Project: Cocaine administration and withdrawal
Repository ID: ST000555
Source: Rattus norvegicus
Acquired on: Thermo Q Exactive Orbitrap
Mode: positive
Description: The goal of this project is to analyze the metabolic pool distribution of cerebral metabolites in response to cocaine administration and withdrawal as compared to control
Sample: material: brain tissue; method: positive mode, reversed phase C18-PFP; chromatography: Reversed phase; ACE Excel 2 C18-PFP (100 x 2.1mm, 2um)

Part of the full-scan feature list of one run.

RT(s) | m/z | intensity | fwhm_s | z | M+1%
131 | 92.3 | 3.7e4 | 24 | - | -
131 | 652.1 | 3.5e4 | 2 | - | -
131 | 632.4 | 3.4e4 | 4 | 1 | 55
132 | 566.6 | 3.8e4 | 2 | - | -
132 | 484.4 | 7.4e4 | 2 | 1 | 37
132 | 599.4 | 3.5e4 | 3 | - | -
133 | 300.4 | 7.4e4 | 2 | - | -
133 | 467.5 | 6.3e4 | 2 | - | -
133 | 192.2 | 6.0e4 | 2 | - | -
133 | 193.2 | 5.3e4 | 1 | - | -
133 | 436.0 | 4.7e4 | 1 | 1 | 42
133 | 404.2 | 8.8e4 | 2 | - | -
133 | 301.4 | 5.8e4 | 3 | - | -
133 | 661.9 | 5.6e4 | 2 | 1 | 33
133 | 194.2 | 5.4e4 | 2 | - | -
133 | 403.0 | 4.7e4 | 3 | - | -
133 | 412.9 | 8.9e4 | 2 | - | -
133 | 397.9 | 7.5e4 | 1 | - | -
133 | 82.9 | 4.0e4 | 3 | - | -
134 | 707.7 | 9.6e4 | 2 | 1 | 24
134 | 399.2 | 6.5e4 | 3 | - | -
134 | 490.8 | 6.1e4 | 2 | 1 | 36
134 | 339.1 | 3.3e4 | 3 | - | -
134 | 334.4 | 3.1e4 | 2 | - | -
134 | 288.2 | 1.5e5 | 2 | 1 | 19
134 | 354.3 | 1.3e5 | 1 | - | -
134 | 281.2 | 8.2e4 | 2 | - | -
134 | 117.1 | 7.2e4 | 3 | - | -
134 | 349.1 | 4.4e4 | 2 | - | -
134 | 735.6 | 3.7e4 | 2 | 1 | 28
134 | 509.2 | 3.4e4 | 4 | - | -
134 | 223.1 | 1.4e5 | 2 | - | -
134 | 264.8 | 4.9e4 | 2 | - | -
134 | 134.1 | 4.1e4 | 2 | - | -
134 | 443.0 | 3.9e4 | 2 | - | -
134 | 788.1 | 3.3e4 | 4 | - | -
135 | 298.1 | 6.0e4 | 2 | - | -
135 | 525.7 | 4.6e4 | 1 | 1 | 24
135 | 546.5 | 3.6e4 | 1 | - | -
135 | 364.7 | 5.8e4 | 2 | - | -
135 | 164.1 | 4.9e4 | 2 | - | -
136 | 457.4 | 5.5e4 | 2 | - | -
136 | 607.8 | 3.2e4 | 2 | 1 | 39
136 | 510.3 | 3.1e4 | 2 | 1 | 40
136 | 612.1 | 1.0e5 | 2 | - | -
136 | 646.0 | 9.0e4 | 2 | - | -
137 | 295.0 | 5.9e4 | 2 | - | -
137 | 580.0 | 5.5e4 | 3 | - | -
137 | 435.0 | 5.4e4 | 2 | 1 | 46
137 | 482.6 | 3.9e4 | 2 | - | -
137 | 579.6 | 8.7e4 | 2 | - | -
137 | 442.2 | 7.4e4 | 3 | - | -
137 | 513.7 | 4.2e4 | 2 | - | -
137 | 552.0 | 3.6e4 | 3 | - | -
138 | 443.0 | 8.8e4 | 2 | - | -
138 | 663.1 | 4.9e4 | 2 | - | -
138 | 301.3 | 1.3e5 | 2 | 1 | 28
138 | 324.1 | 6.9e4 | 2 | 1 | 23
138 | 402.1 | 3.1e4 | 3 | - | -
139 | 367.9 | 7.8e4 | 2 | - | -
139 | 481.9 | 6.6e4 | 1 | - | -
139 | 448.3 | 3.5e4 | 2 | - | -
139 | 691.6 | 3.3e4 | 2 | - | -
139 | 519.0 | 3.1e4 | 3 | - | -
140 | 565.6 | 3.2e4 | 2 | 1 | 38
140 | 300.4 | 1.1e5 | 2 | - | -
140 | 139.2 | 4.3e4 | 40 | - | -
141 | 253.2 | 3.5e4 | 4 | - | -
141 | 222.1 | 4.4e4 | 2 | - | -
141 | 760.8 | 3.9e4 | 3 | - | -
141 | 761.6 | 3.9e4 | 2 | - | -
141 | 478.3 | 3.6e4 | 2 | - | -
141 | 372.8 | 3.1e4 | 2 | 1 | 31
141 | 476.5 | 7.7e4 | 2 | - | -
141 | 460.2 | 4.7e4 | 2 | 1 | 33
141 | 760.2 | 4.0e4 | 1 | - | -
141 | 221.2 | 3.2e4 | 10 | - | -
141 | 243.0 | 3.2e4 | 3 | - | -
142 | 225.9 | 1.2e5 | 2 | - | -
142 | 306.2 | 9.3e4 | 2 | 1 | 26
142 | 194.1 | 6.7e4 | 3 | - | -
142 | 356.1 | 4.3e4 | 2 | - | -
142 | 225.2 | 3.2e4 | 3 | - | -
142 | 574.4 | 1.4e5 | 2 | - | -
142 | 592.8 | 1.3e5 | 2 | - | -
142 | 431.0 | 4.9e4 | 3 | - | -
142 | 577.9 | 3.4e4 | 3 | - | -
143 | 295.2 | 7.3e4 | 2 | - | -
143 | 515.0 | 7.2e4 | 2 | 1 | 19
143 | 176.1 | 5.2e4 | 2 | - | -
143 | 338.2 | 3.4e4 | 2 | - | -
143 | 159.1 | 3.4e4 | 3 | - | -
143 | 172.1 | 5.9e4 | 3 | - | -
143 | 686.3 | 4.8e4 | 2 | 1 | 43
143 | 137.2 | 4.5e4 | 2 | - | -
143 | 557.8 | 3.6e4 | 3 | - | -
143 | 492.2 | 3.1e4 | 2 | - | -
143 | 397.9 | 1.6e5 | 2 | 1 | 10
143 | 595.9 | 4.7e4 | 2 | - | -
143 | 596.6 | 4.1e4 | 2 | - | -
144 | 440.9 | 1.2e5 | 2 | 1 | 27
144 | 95.4 | 9.5e4 | 9 | - | -
144 | 145.2 | 8.3e4 | 19 | - | -
144 | 195.1 | 6.7e4 | 18 | - | -
144 | 144.3 | 4.9e4 | 2 | - | -
144 | 80.3 | 4.1e4 | 11 | - | -
144 | 451.7 | 3.8e4 | 2 | - | -
144 | 231.1 | 3.7e4 | 2 | - | -
144 | 162.1 | 3.3e4 | 18 | - | -
144 | 228.2 | 6.2e4 | 18 | - | -
144 | 553.1 | 5.9e4 | 2 | - | -
144 | 292.3 | 4.0e4 | 2 | 1 | 22
145 | 704.1 | 4.9e4 | 2 | - | -
145 | 718.3 | 3.4e4 | 2 | - | -
145 | 345.0 | 1.0e5 | 2 | - | -
145 | 382.5 | 9.8e4 | 2 | - | -
145 | 87.2 | 6.6e4 | 18 | - | -
145 | 604.4 | 6.0e4 | 3 | - | -
145 | 573.1 | 3.3e4 | 3 | - | -
146 | 743.0 | 8.1e4 | 1 | 1 | 19
146 | 436.4 | 3.9e4 | 2 | 1 | 40
146 | 526.9 | 1.2e5 | 3 | - | -
146 | 471.1 | 3.1e4 | 2 | - | -
147 | 457.3 | 1.1e5 | 2 | - | -
147 | 395.6 | 1.1e5 | 4 | - | -
147 | 626.0 | 6.8e4 | 3 | 1 | 35
147 | 262.2 | 5.5e4 | 2 | - | -
147 | 547.8 | 5.0e4 | 2 | 1 | 31
147 | 413.1 | 9.6e4 | 2 | 1 | 23
147 | 462.9 | 6.4e4 | 2 | - | -
147 | 375.1 | 5.6e4 | 2 | 1 | 27
147 | 705.1 | 3.6e4 | 5 | - | -
148 | 518.5 | 1.1e5 | 2 | - | -
148 | 500.9 | 6.2e4 | 3 | 1 | 28
148 | 283.2 | 4.6e4 | 2 | - | -
148 | 777.0 | 4.4e4 | 4 | - | -
148 | 305.2 | 3.7e4 | 2 | - | -
148 | 438.2 | 4.0e4 | 6 | - | -
148 | 339.9 | 3.1e4 | 2 | 1 | 36
148 | 794.4 | 1.2e5 | 2 | 1 | 29
148 | 477.2 | 9.8e4 | 2 | 1 | 33
148 | 253.9 | 9.7e4 | 2 | 1 | 19
148 | 224.1 | 8.2e4 | 3 | - | -
148 | 194.1 | 7.6e4 | 2 | - | -
148 | 652.0 | 6.9e4 | 2 | - | -
148 | 314.1 | 6.3e4 | 2 | 1 | 25
148 | 642.9 | 5.7e4 | 2 | 1 | 58
148 | 160.1 | 5.4e4 | 3 | - | -
148 | 253.2 | 4.9e4 | 2 | - | -
148 | 489.3 | 4.7e4 | 2 | - | -
148 | 503.1 | 3.8e4 | 3 | - | -
148 | 709.7 | 3.3e4 | 2 | - | -
149 | 261.2 | 1.5e5 | 2 | - | -
149 | 482.6 | 5.6e4 | 2 | - | -
149 | 545.3 | 4.3e4 | 3 | - | -
150 | 494.6 | 7.8e4 | 3 | - | -
150 | 354.2 | 7.1e4 | 2 | - | -
150 | 571.4 | 4.1e4 | 2 | - | -
150 | 425.7 | 3.6e4 | 2 | - | -
150 | 660.1 | 3.2e4 | 3 | - | -
150 | 542.9 | 5.2e4 | 2 | - | -
150 | 490.9 | 5.1e4 | 3 | 1 | 43
150 | 659.6 | 4.8e4 | 2 | - | -
150 | 430.5 | 7.5e4 | 2 | 1 | 37
150 | 202.1 | 6.1e4 | 5 | - | -
150 | 457.2 | 4.0e4 | 2 | - | -
150 | 218.1 | 4.0e4 | 3 | - | -
150 | 649.7 | 3.1e4 | 4 | - | -
151 | 666.4 | 1.2e5 | 2 | - | -
151 | 523.7 | 3.4e4 | 3 | - | -
151 | 155.1 | 3.2e4 | 20 | - | -
151 | 666.1 | 6.1e4 | 3 | - | -
151 | 488.3 | 5.9e4 | 1 | - | -
151 | 458.2 | 4.3e4 | 4 | - | -
151 | 578.0 | 3.7e4 | 3 | - | -
151 | 500.0 | 3.3e4 | 3 | - | -
152 | 469.0 | 4.2e4 | 2 | - | -
152 | 361.6 | 3.7e4 | 2 | - | -
152 | 295.2 | 3.3e4 | 3 | - | -
152 | 537.6 | 8.8e4 | 3 | - | -
152 | 542.1 | 7.1e4 | 2 | - | -
152 | 305.2 | 4.0e4 | 2 | - | -
152 | 805.7 | 3.8e4 | 2 | 1 | 42
152 | 214.0 | 5.0e4 | 2 | - | -
152 | 598.7 | 4.9e4 | 2 | - | -
153 | 402.5 | 8.7e4 | 4 | - | -
153 | 414.1 | 8.7e4 | 3 | - | -
153 | 179.1 | 4.8e4 | 3 | - | -
153 | 249.2 | 3.8e4 | 13 | - | -
153 | 406.5 | 3.3e4 | 2 | - | -
153 | 143.2 | 3.2e4 | 22 | - | -
153 | 300.0 | 6.7e4 | 3 | - | -
153 | 896.2 | 3.9e4 | 3 | - | -
153 | 301.1 | 3.3e4 | 6 | - | -
154 | 349.5 | 7.1e4 | 3 | - | -
154 | 558.8 | 6.8e4 | 3 | 1 | 45
154 | 612.2 | 6.5e4 | 5 | 1 | 27
154 | 671.6 | 5.2e4 | 4 | - | -
154 | 774.2 | 4.8e4 | 2 | - | -
154 | 516.9 | 4.2e4 | 2 | 1 | 33
